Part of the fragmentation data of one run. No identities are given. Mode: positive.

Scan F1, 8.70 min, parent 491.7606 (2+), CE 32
84.0808 : 77, 86.0963 : 135, 110.0718 : 323, 143.1186 : 83, 156.0767 : 179, 187.1437 : 130
291.1548 : 65, 347.1916 : 63, 382.2247 : 90, 387.2128 : 69, 405.2330 : 73, 469.7453 : 207
491.7610 : 1000, 758.0540 : 68

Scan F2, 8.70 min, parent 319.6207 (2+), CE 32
55.8259 : 197, 84.0442 : 332, 86.0958 : 338, 87.4090 : 176, 110.0709 : 181, 145.1015 : 349
159.1158 : 189, 201.8582 : 184, 202.8738 : 867, 203.8756 : 345, 218.8698 : 1000, 219.8725 : 280
220.8849 : 941, 221.8825 : 319, 264.1045 : 711, 283.2039 : 203, 301.2159 : 868, 304.9465 : 367
305.0678 : 216, 319.6182 : 570, 322.9495 : 620, 323.9509 : 276

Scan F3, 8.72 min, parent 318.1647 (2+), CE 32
202.8761 : 14, 220.8832 : 24, 300.2046 : 37, 318.1634 : 1000, 613.3418 : 349, 614.3383 : 90

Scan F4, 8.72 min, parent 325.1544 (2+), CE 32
99.0788 : 42, 105.0692 : 39, 119.0865 : 31, 121.1004 : 50, 129.0698 : 39, 132.8657 : 30
202.8744 : 78, 211.1501 : 39, 217.1225 : 46, 217.9951 : 30, 218.8684 : 47, 220.8820 : 36
271.1715 : 54, 278.9393 : 30, 289.1792 : 97, 296.9536 : 64, 308.9677 : 35, 325.1559 : 1000
450.2840 : 33, 569.3059 : 57, 627.3262 : 189, 628.3175 : 60

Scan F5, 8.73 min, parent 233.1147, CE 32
56.9653 : 59, 84.9600 : 217, 99.0802 : 111, 100.9916 : 82, 109.0046 : 47, 155.0381 : 318
156.9917 : 72, 171.0051 : 140, 173.0146 : 61, 173.0485 : 846, 175.0016 : 70, 183.0356 : 44
187.0023 : 116, 189.0159 : 177, 191.0595 : 124, 201.0464 : 1000, 202.9858 : 62, 205.0104 : 268
219.0246 : 661, 220.9959 : 82, 233.1150 : 673

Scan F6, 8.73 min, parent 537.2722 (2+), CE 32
84.0441 : 283, 86.0966 : 420, 88.0394 : 115, 101.0719 : 102, 102.0554 : 172, 110.0722 : 105
134.0451 : 470, 156.1019 : 115, 185.1674 : 103, 201.1236 : 1000, 213.1593 : 97, 229.1177 : 644
240.0977 : 145, 241.0867 : 85, 245.0750 : 245, 258.1081 : 90, 263.0881 : 133, 328.1851 : 422
369.1388 : 91, 441.2724 : 233, 442.2756 : 97, 537.2781 : 211

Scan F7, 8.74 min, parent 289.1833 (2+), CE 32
81.0701 : 138, 85.0283 : 207, 95.0857 : 127, 117.0705 : 127, 131.0862 : 107, 143.0872 : 132
145.1023 : 133, 157.1021 : 246, 161.0971 : 107, 169.1024 : 103, 171.1169 : 203, 173.0956 : 147
177.0914 : 152, 189.0923 : 311, 211.1466 : 171, 217.1225 : 1000, 227.6568 : 161, 231.1372 : 110
242.9301 : 161, 243.1742 : 138, 271.0643 : 139, 271.1667 : 529

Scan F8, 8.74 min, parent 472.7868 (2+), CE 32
84.0445 : 69, 102.0551 : 41, 130.0501 : 1000, 130.0723 : 41, 172.0616 : 97, 187.1451 : 85
263.2005 : 56, 371.1525 : 40, 372.1553 : 136, 390.1548 : 41, 428.2877 : 67, 454.2782 : 622
455.2833 : 140

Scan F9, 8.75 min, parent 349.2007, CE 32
81.0702 : 92, 85.0650 : 157, 109.0651 : 104, 113.0600 : 89, 143.0857 : 87, 157.1027 : 121
159.0809 : 136, 173.0970 : 92, 185.0963 : 207, 199.1118 : 145, 203.1069 : 132, 211.1115 : 87
217.1223 : 128, 229.1226 : 105, 237.1279 : 120, 247.1342 : 132, 277.1592 : 145, 295.1703 : 284
313.1797 : 667, 326.1494 : 113, 331.1909 : 903, 349.1960 : 1000

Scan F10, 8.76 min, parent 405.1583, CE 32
72.8847 : 87, 245.0509 : 94, 261.0793 : 177, 263.0627 : 143, 279.0918 : 279, 289.0776 : 250
291.0941 : 151, 302.7993 : 89, 307.0854 : 497, 369.1369 : 222, 387.1548 : 1000, 402.3163 : 95

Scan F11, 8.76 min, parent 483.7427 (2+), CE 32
84.0442 : 76, 84.0810 : 56, 86.0964 : 695, 88.0059 : 42, 110.0716 : 54, 120.0811 : 115
130.0508 : 59, 132.1023 : 331, 152.0567 : 1000, 152.0831 : 70, 178.0695 : 44, 201.1266 : 55
215.9924 : 50, 244.0952 : 47, 245.1864 : 63, 315.1971 : 56, 367.2278 : 66, 381.1656 : 41
439.2615 : 82, 466.2498 : 155

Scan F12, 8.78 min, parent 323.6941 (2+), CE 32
55.0545 : 92, 72.0809 : 1000, 72.9370 : 124, 110.0710 : 447, 190.8740 : 155, 202.8745 : 101
207.8751 : 94, 208.8840 : 392, 213.0996 : 223, 218.8685 : 321, 220.8835 : 159, 237.1342 : 150
258.8613 : 90, 299.2013 : 285, 300.6910 : 254, 301.1939 : 141, 308.9330 : 323, 312.1708 : 164
314.6866 : 204, 317.2098 : 190, 426.2743 : 189, 529.3052 : 349

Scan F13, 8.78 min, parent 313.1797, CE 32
91.0545 : 294, 109.0662 : 42, 149.0231 : 178, 197.0972 : 60, 211.1117 : 56, 229.1246 : 62
265.0239 : 43, 281.0514 : 213, 283.0314 : 143, 295.1708 : 137, 297.0467 : 84, 299.0616 : 1000
300.0638 : 89, 313.1794 : 527

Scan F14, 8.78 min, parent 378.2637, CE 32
133.0652 : 611, 213.1298 : 524, 235.2250 : 478, 297.1892 : 1000, 302.7990 : 472, 348.2119 : 466

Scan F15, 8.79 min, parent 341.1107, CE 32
323.1006 : 1000, 323.1982 : 724

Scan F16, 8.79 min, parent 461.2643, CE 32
72.0802 : 33, 79.9347 : 30, 84.0806 : 86, 86.0963 : 34, 110.0712 : 51, 120.0797 : 29
129.0690 : 31, 129.1022 : 109, 130.0487 : 32, 155.0832 : 33, 204.1397 : 61, 232.0986 : 35
240.1353 : 31, 297.1863 : 40, 302.2257 : 30, 302.7782 : 32, 315.1977 : 45, 332.2246 : 33
402.0039 : 28, 416.2684 : 57, 444.2461 : 57, 461.2685 : 1000

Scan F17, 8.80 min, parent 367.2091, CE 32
269.1554 : 83, 295.1682 : 112, 313.1797 : 124, 331.1878 : 229, 349.1966 : 154, 367.2128 : 1000

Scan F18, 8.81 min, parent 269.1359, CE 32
84.9601 : 71, 171.0804 : 201, 181.0965 : 39, 185.0983 : 48, 186.0132 : 38, 209.1338 : 48
223.0157 : 44, 223.1522 : 48, 233.1340 : 37, 237.0744 : 43, 251.1429 : 99, 269.1388 : 1000

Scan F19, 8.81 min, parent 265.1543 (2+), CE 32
72.9367 : 84, 110.0716 : 267, 176.0951 : 114, 185.0946 : 80, 190.9865 : 77, 199.0991 : 79
202.9861 : 209, 208.8850 : 78, 220.9958 : 259, 224.1416 : 104, 232.9957 : 181, 233.1481 : 313
233.6507 : 103, 237.9100 : 105, 242.1519 : 276, 247.1432 : 83, 249.1194 : 204, 251.0070 : 174
256.1502 : 1000, 256.6523 : 313, 265.1537 : 959, 514.2105 : 72

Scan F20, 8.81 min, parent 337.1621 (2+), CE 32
190.8737 : 140, 202.8730 : 163, 208.8818 : 223, 214.8972 : 71, 218.8689 : 446, 220.8829 : 221
228.9555 : 66, 258.8629 : 162, 304.9431 : 110, 308.9023 : 218, 322.9129 : 362, 323.4689 : 75
337.1636 : 1000

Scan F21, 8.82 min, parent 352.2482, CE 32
84.0447 : 136, 219.8688 : 39, 241.0821 : 56, 252.1598 : 216, 293.1381 : 396, 337.8436 : 40
352.2515 : 1000

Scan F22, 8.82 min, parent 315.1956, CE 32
81.0700 : 94, 123.0808 : 79, 131.0857 : 83, 143.0858 : 105, 145.1010 : 98, 155.0860 : 89
159.0801 : 85, 169.1005 : 138, 171.1154 : 85, 173.0979 : 74, 181.1010 : 77, 183.1169 : 83
185.0964 : 93, 187.1123 : 80, 199.1112 : 114, 213.1282 : 125, 261.1635 : 122, 271.1693 : 93
279.1751 : 198, 297.1841 : 647, 301.0608 : 157, 315.1985 : 1000

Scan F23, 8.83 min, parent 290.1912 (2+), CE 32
87.0552 : 484, 99.0078 : 215, 201.1620 : 181, 205.6617 : 218, 206.1604 : 131, 211.1462 : 502
211.6487 : 161, 214.6677 : 332, 218.8699 : 118, 219.6593 : 596, 220.1549 : 404, 227.1630 : 181
228.6651 : 1000, 229.1664 : 205, 232.1531 : 131, 233.6572 : 323, 237.6686 : 186, 242.6628 : 221
251.6652 : 124, 419.3263 : 320, 420.3152 : 257, 465.3359 : 445

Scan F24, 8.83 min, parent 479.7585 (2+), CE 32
72.0810 : 122, 84.0445 : 329, 86.0965 : 401, 101.0714 : 102, 102.0552 : 151, 130.0500 : 140
148.0604 : 319, 156.1021 : 67, 185.1656 : 111, 199.1802 : 63, 201.1234 : 1000, 213.1588 : 109
229.1181 : 527, 240.0974 : 97, 241.0820 : 165, 243.1347 : 68, 258.1084 : 171, 259.0923 : 153
276.1185 : 103, 328.1864 : 360, 352.1146 : 85, 441.2715 : 151

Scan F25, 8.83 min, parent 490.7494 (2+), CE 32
72.0809 : 111, 86.0965 : 208, 141.1018 : 66, 156.1018 : 89, 183.1130 : 46, 185.1643 : 59
201.1235 : 1000, 202.1272 : 72, 229.1181 : 314, 298.1013 : 66, 328.1852 : 81, 449.2750 : 65
495.2841 : 43, 524.2689 : 57, 540.2282 : 140, 623.3382 : 65, 653.3124 : 233, 654.3185 : 51
752.3818 : 407, 753.3846 : 113

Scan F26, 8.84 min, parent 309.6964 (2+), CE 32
60.0808 : 56, 81.0697 : 50, 85.0285 : 1000, 86.0317 : 135, 93.0702 : 48, 110.0710 : 43
121.1012 : 64, 131.0861 : 46, 147.0805 : 84, 148.0844 : 74, 149.0955 : 61, 157.0499 : 71
165.0923 : 63, 166.0953 : 88, 190.8739 : 54, 208.8843 : 77, 218.8699 : 42, 249.1111 : 68
250.1155 : 233, 251.1264 : 148, 263.8977 : 47

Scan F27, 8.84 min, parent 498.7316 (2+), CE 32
84.0445 : 153, 86.0967 : 101, 101.0710 : 46, 102.0550 : 98, 201.1247 : 48, 282.6563 : 57
289.6633 : 174, 347.1761 : 47, 354.1918 : 49, 368.1881 : 60, 376.6997 : 75, 411.7030 : 67
425.2074 : 73, 425.6976 : 65, 432.7118 : 56, 434.2081 : 214, 434.7159 : 77, 441.2172 : 134
480.3004 : 70, 489.7214 : 56, 490.2128 : 111, 498.7331 : 1000

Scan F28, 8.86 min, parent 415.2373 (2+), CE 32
72.0812 : 151, 84.0447 : 288, 86.0968 : 438, 99.0809 : 83, 101.0712 : 74, 102.0555 : 165
126.9453 : 57, 130.0496 : 464, 147.0763 : 510, 185.1655 : 144, 201.1232 : 1000, 201.1624 : 71
202.1277 : 83, 212.7973 : 69, 213.1594 : 102, 229.1186 : 422, 241.0818 : 138, 258.1101 : 199
328.1869 : 353, 441.2656 : 104, 463.0939 : 68, 680.1814 : 89

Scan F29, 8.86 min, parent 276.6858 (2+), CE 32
60.0447 : 1000, 72.9374 : 192, 84.0443 : 126, 84.0809 : 148, 84.9600 : 341, 190.8719 : 275
191.8811 : 133, 206.8701 : 120, 208.8832 : 563, 218.8687 : 459, 235.1699 : 278, 236.8833 : 224
241.0819 : 143, 259.1381 : 164, 261.9038 : 125, 262.8860 : 181, 262.9319 : 176, 262.9865 : 166
336.2551 : 124, 420.3115 : 398, 465.3323 : 967, 466.3347 : 227

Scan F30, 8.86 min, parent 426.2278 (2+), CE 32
62.0200 : 60, 63.5105 : 46, 72.0810 : 92, 79.8743 : 47, 86.0969 : 211, 107.5744 : 51
110.0715 : 64, 111.7839 : 59, 141.1028 : 60, 156.1019 : 93, 183.1147 : 54, 201.1236 : 1000
202.1265 : 63, 216.1704 : 66, 229.1189 : 197, 350.9475 : 54, 449.2813 : 84, 495.2755 : 79
524.2669 : 176, 623.3405 : 505, 624.3373 : 107, 694.1797 : 53

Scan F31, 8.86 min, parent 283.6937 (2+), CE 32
74.0601 : 620, 84.9601 : 387, 170.9160 : 757, 188.9260 : 504, 198.9088 : 389, 198.9470 : 525
216.9563 : 398, 223.0136 : 871, 226.9340 : 339, 226.9771 : 735, 239.0109 : 370, 241.0260 : 344
244.9872 : 730, 251.0030 : 619, 252.9284 : 333, 254.9760 : 1000, 255.8800 : 349, 256.9580 : 294
269.0644 : 398, 301.0608 : 573, 420.3109 : 410, 465.3290 : 802

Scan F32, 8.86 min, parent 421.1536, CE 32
220.9875 : 115, 259.0661 : 415, 277.0761 : 1000, 295.0855 : 636, 302.8080 : 155, 305.0508 : 118
329.0852 : 332, 333.0786 : 111, 335.1136 : 85, 345.0800 : 84, 385.1212 : 327, 403.1288 : 912

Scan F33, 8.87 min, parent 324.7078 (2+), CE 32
63.6795 : 201, 72.0806 : 1000, 110.0716 : 368, 175.1175 : 243, 202.8749 : 508, 218.8675 : 378
220.8825 : 286, 290.9592 : 253, 296.9538 : 439, 301.6980 : 338, 308.9735 : 261, 309.9383 : 202
310.9243 : 215, 312.1781 : 265, 314.9672 : 226, 380.8938 : 217

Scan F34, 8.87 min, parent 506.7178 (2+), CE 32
81.0699 : 57, 95.0858 : 67, 105.0700 : 68, 119.0864 : 65, 140.0687 : 90, 153.0408 : 337
154.0426 : 75, 201.1272 : 67, 234.0828 : 57, 262.0799 : 75, 276.2059 : 59, 280.0913 : 250
299.2005 : 67, 300.2044 : 184, 318.2169 : 57, 347.1711 : 78, 393.1739 : 298, 452.2378 : 226
470.2473 : 562, 471.2436 : 67, 488.2595 : 1000, 489.2662 : 137

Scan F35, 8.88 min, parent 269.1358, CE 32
81.0703 : 19, 101.9809 : 14, 139.0738 : 17, 215.9181 : 19, 217.9622 : 15, 224.9517 : 21
226.9281 : 17, 240.9711 : 17, 242.9517 : 17, 251.1359 : 14, 256.9622 : 28, 269.1366 : 1000

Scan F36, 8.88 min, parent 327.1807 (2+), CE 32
82.4660 : 70, 98.9842 : 270, 110.0714 : 515, 119.0486 : 173, 136.0761 : 1000, 147.0446 : 159
156.0771 : 775, 174.9947 : 106, 295.1926 : 86, 299.2018 : 369, 301.1292 : 127, 313.2000 : 122
317.2114 : 250, 318.1791 : 292, 318.6754 : 105, 319.1395 : 320, 426.2753 : 111, 449.1595 : 79
472.2766 : 397

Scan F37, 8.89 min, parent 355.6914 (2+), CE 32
73.3452 : 209, 86.0967 : 298, 110.0715 : 894, 130.0250 : 207, 136.0754 : 1000, 165.0549 : 264
167.0916 : 400, 178.0609 : 282, 182.0810 : 269, 195.0882 : 924, 255.2273 : 257, 295.1654 : 317
299.2010 : 642, 317.2103 : 388, 337.1649 : 370, 337.6841 : 249, 346.6853 : 440, 376.1555 : 278

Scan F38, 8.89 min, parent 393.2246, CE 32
94.6798 : 31, 176.8325 : 37, 194.7334 : 38, 216.4577 : 49, 290.5266 : 32, 375.2108 : 174
393.2192 : 1000

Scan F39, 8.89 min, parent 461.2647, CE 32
81.0703 : 33, 86.0964 : 40, 89.9328 : 31, 129.1025 : 35, 130.0498 : 39, 131.0861 : 34
204.1404 : 66, 205.1372 : 27, 272.1633 : 30, 332.2188 : 37, 461.2682 : 1000

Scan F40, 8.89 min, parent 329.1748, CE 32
98.9837 : 1000, 215.1052 : 289, 311.1632 : 685

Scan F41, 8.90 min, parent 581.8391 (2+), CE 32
84.0448 : 131, 84.0807 : 107, 86.0968 : 639, 102.0555 : 109, 110.0718 : 598, 141.1015 : 124
156.0780 : 96, 196.0607 : 316, 201.1239 : 1000, 202.1273 : 155, 213.0859 : 120, 229.1195 : 125
381.1747 : 129, 405.7206 : 95, 406.2292 : 108, 564.3315 : 772, 572.3212 : 235, 572.8339 : 483
573.3248 : 253, 811.4296 : 110, 812.3857 : 107, 933.5207 : 147

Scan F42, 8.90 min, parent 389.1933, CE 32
371.1852 : 22, 389.1933 : 1000

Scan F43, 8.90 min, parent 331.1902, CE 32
69.0701 : 253, 81.0695 : 79, 131.0496 : 122, 133.0272 : 76, 159.0435 : 120, 159.0796 : 81
173.0951 : 73, 185.0958 : 82, 197.0955 : 106, 199.1123 : 205, 201.1273 : 233, 203.1069 : 164
207.0798 : 102, 211.1103 : 105, 215.1040 : 71, 217.1232 : 236, 225.0869 : 74, 229.1212 : 151
277.1595 : 114, 295.1699 : 299, 313.1801 : 1000, 331.1885 : 844

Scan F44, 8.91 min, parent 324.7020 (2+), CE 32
55.0548 : 82, 72.0810 : 1000, 99.0804 : 76, 110.0717 : 438, 197.0813 : 77, 202.8750 : 122
213.0993 : 224, 218.8713 : 78, 220.8851 : 104, 283.0454 : 88, 290.9642 : 76, 296.9533 : 170
301.2173 : 93, 301.6989 : 595, 302.2021 : 144, 308.9759 : 78, 312.1705 : 138, 428.2929 : 282
429.2952 : 80, 456.2878 : 84, 531.3147 : 317, 532.3260 : 75

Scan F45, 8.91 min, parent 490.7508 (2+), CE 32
72.0809 : 792, 74.0603 : 83, 86.0964 : 342, 110.0709 : 59, 119.0496 : 63, 119.0819 : 99
123.0442 : 105, 136.0759 : 700, 147.0450 : 59, 165.0549 : 595, 182.0813 : 1000, 183.0851 : 54
230.1126 : 125, 244.0925 : 54, 245.0760 : 147, 281.1494 : 145, 345.1409 : 117, 358.1602 : 163
474.1820 : 79, 587.2680 : 107, 682.3382 : 98, 700.3580 : 105

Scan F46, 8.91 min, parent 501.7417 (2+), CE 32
72.0809 : 814, 74.0601 : 634, 84.0446 : 196, 86.0965 : 408, 119.0817 : 575, 136.0757 : 615
152.0570 : 683, 165.0544 : 472, 182.0813 : 1000, 195.0776 : 196, 230.1126 : 280, 303.1325 : 156
484.2548 : 269, 496.1643 : 209, 501.7445 : 263, 609.2494 : 208, 694.3364 : 318, 722.3309 : 546
773.3736 : 567, 774.3782 : 187, 793.4048 : 272, 821.4083 : 399

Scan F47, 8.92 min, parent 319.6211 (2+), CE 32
84.0445 : 249, 86.0965 : 309, 102.0553 : 84, 129.0662 : 47, 130.0500 : 50, 140.0022 : 23
206.5908 : 33, 218.8664 : 27, 220.8833 : 33, 255.5923 : 72, 264.1058 : 130, 264.6024 : 24
273.1765 : 30, 283.0240 : 52, 296.1810 : 66, 299.0922 : 24, 310.6151 : 32, 319.6207 : 1000
366.0608 : 78, 412.0682 : 23, 412.1756 : 33, 525.1476 : 59

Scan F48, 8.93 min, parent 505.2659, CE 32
54.0415 : 227, 91.0838 : 203, 110.0712 : 375, 111.9454 : 209, 152.0570 : 708, 153.0399 : 313
201.1259 : 320, 218.2031 : 223, 271.2052 : 287, 299.2002 : 865, 317.2121 : 1000, 345.7211 : 253
487.2518 : 525, 505.2619 : 627

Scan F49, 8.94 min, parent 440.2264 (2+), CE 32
72.0808 : 711, 86.0963 : 413, 102.0546 : 77, 116.0352 : 181, 119.0494 : 90, 123.0447 : 63
136.0758 : 769, 158.0450 : 135, 165.0547 : 662, 182.0812 : 1000, 226.0825 : 91, 227.0671 : 113
244.0927 : 162, 245.0754 : 114, 297.1855 : 85, 302.8179 : 72, 358.1613 : 83, 373.1370 : 152
397.9041 : 101, 469.1995 : 85, 471.2450 : 73, 486.2241 : 137

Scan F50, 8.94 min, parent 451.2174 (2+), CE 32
72.0807 : 647, 84.0453 : 196, 86.0969 : 574, 136.0761 : 633, 162.1302 : 172, 165.0552 : 442
182.0809 : 735, 204.0648 : 375, 207.1276 : 160, 208.1320 : 262, 227.0657 : 168, 289.1990 : 170
334.2006 : 332, 335.2042 : 615, 405.1619 : 182, 415.2076 : 224, 442.2077 : 1000, 442.7100 : 465
469.1971 : 182, 529.3162 : 155, 593.2941 : 229, 604.2590 : 232

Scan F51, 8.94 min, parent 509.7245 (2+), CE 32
72.0811 : 137, 74.0594 : 144, 86.0961 : 420, 110.0715 : 366, 119.0830 : 117, 132.6763 : 107
136.0762 : 394, 137.2019 : 131, 140.0685 : 296, 185.7906 : 109, 201.1239 : 152, 208.3084 : 118
283.1286 : 139, 333.1344 : 315, 373.1932 : 121, 396.1012 : 399, 405.1861 : 127, 406.1784 : 144
428.1899 : 260, 487.7109 : 217, 491.3078 : 124, 509.7223 : 1000

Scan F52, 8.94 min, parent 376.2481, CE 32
60.0809 : 21, 67.0546 : 19, 81.0699 : 25, 85.0286 : 148, 95.0852 : 42, 137.1315 : 32
138.0912 : 26, 145.0505 : 38, 152.1075 : 92, 180.1027 : 40, 278.1782 : 40, 307.1801 : 43
376.2527 : 1000

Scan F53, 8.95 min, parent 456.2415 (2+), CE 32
86.0970 : 419, 99.3390 : 328, 148.0428 : 678, 171.1190 : 518, 201.1262 : 430, 281.1838 : 447
299.2039 : 790, 317.2106 : 1000, 384.8111 : 450, 438.2261 : 470, 853.6387 : 401

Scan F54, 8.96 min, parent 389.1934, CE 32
371.1838 : 35, 389.1936 : 1000

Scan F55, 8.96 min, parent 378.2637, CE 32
116.3380 : 19, 378.2666 : 1000

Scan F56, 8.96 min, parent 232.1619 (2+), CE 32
84.0808 : 146, 166.1043 : 157, 181.1269 : 42, 214.1518 : 90, 223.1567 : 1000, 223.6585 : 244
232.1611 : 72, 428.2815 : 90

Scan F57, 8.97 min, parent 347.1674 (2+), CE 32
207.7886 : 30, 311.1502 : 29, 329.1693 : 52, 347.1670 : 1000, 613.3399 : 44, 671.3375 : 119
672.3514 : 44

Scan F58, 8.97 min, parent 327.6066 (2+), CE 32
84.0445 : 178, 86.0967 : 438, 98.9847 : 485, 110.0717 : 312, 136.0759 : 1000, 156.0776 : 481
174.9947 : 160, 177.8414 : 154, 270.1964 : 141, 301.2213 : 133, 382.0379 : 216, 428.2905 : 156
430.2589 : 139, 446.2991 : 366, 474.2965 : 245

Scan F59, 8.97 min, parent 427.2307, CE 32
84.0802 : 58, 110.0718 : 74, 296.1677 : 44, 409.2188 : 131, 427.2337 : 1000

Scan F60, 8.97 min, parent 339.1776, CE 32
59.0297 : 11, 181.0483 : 13, 322.9580 : 13, 339.1785 : 1000

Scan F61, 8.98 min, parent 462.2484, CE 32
84.0807 : 668, 110.0715 : 527, 130.0663 : 692, 159.0916 : 852, 176.1042 : 399, 204.1400 : 493
250.1076 : 1000, 253.0951 : 485, 255.1823 : 438, 263.1097 : 428, 417.3040 : 618, 420.7020 : 486
429.6990 : 570, 438.7145 : 438, 444.2695 : 913

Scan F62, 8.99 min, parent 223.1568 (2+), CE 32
191.1044 : 492, 207.0326 : 75, 225.0430 : 1000, 227.0217 : 95

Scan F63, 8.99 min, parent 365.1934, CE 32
55.9922 : 18, 218.8696 : 52, 277.1667 : 21, 319.1210 : 22, 336.9317 : 66, 347.1865 : 21
360.3281 : 17, 365.1952 : 1000

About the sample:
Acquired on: Thermo Q Exactive HF-X Orbitrap
Sample: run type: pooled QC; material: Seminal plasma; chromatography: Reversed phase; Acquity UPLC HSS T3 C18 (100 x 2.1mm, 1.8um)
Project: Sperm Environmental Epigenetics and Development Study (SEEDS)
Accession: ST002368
